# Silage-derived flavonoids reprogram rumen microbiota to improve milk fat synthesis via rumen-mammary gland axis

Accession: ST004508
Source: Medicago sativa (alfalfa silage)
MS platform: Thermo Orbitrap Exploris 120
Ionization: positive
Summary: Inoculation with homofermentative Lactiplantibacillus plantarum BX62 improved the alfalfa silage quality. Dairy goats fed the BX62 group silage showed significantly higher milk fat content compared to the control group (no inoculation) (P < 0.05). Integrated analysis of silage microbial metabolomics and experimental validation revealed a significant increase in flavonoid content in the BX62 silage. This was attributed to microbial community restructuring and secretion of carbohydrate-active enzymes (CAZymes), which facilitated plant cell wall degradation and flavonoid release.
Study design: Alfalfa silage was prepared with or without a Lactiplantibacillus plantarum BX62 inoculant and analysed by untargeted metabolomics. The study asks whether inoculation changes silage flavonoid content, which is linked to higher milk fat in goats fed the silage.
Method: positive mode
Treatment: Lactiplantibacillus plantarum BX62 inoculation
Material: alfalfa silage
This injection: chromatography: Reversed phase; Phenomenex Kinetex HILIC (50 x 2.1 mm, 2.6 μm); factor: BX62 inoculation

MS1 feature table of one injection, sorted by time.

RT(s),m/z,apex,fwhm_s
202,480.353,1.3e6,6
203,383.183,8.4e6,12
203,149.132,5.2e6,3
203,412.269,4.7e6,4
203,293.151,3.6e6,3
203,272.222,3.2e6,3
203,201.164,2.9e6,3
203,332.279,2.8e6,4
203,253.178,2.6e6,7
203,622.253,2.3e6,3
203,325.162,2.2e6,7
203,213.185,2.2e6,3
203,471.347,2.1e6,4
203,291.156,1.8e6,3
203,167.143,1.7e6,3
203,107.085,1.4e6,4
203,276.195,1.4e6,2
203,254.211,1.3e6,2
203,488.304,1.3e6,5
203,598.255,1.3e6,4
203,364.198,3.1e6,4
203,219.174,3.0e6,10
203,378.264,2.3e6,4
203,257.081,1.7e6,3
203,328.220,1.2e6,8
203,959.483,7.3e6,3
203,981.465,2.0e6,4
203,355.173,1.9e6,4
203,1121.573,1.9e6,3
204,661.286,4.5e6,3
204,283.151,1.4e6,4
204,307.094,2.7e6,3
204,179.143,2.3e6,4
204,286.165,1.7e6,3
204,197.153,1.5e6,3
204,439.357,1.3e6,3
204,644.297,1.3e6,3
205,255.156,9.1e6,3
205,442.316,8.3e6,5
205,333.060,8.3e6,4
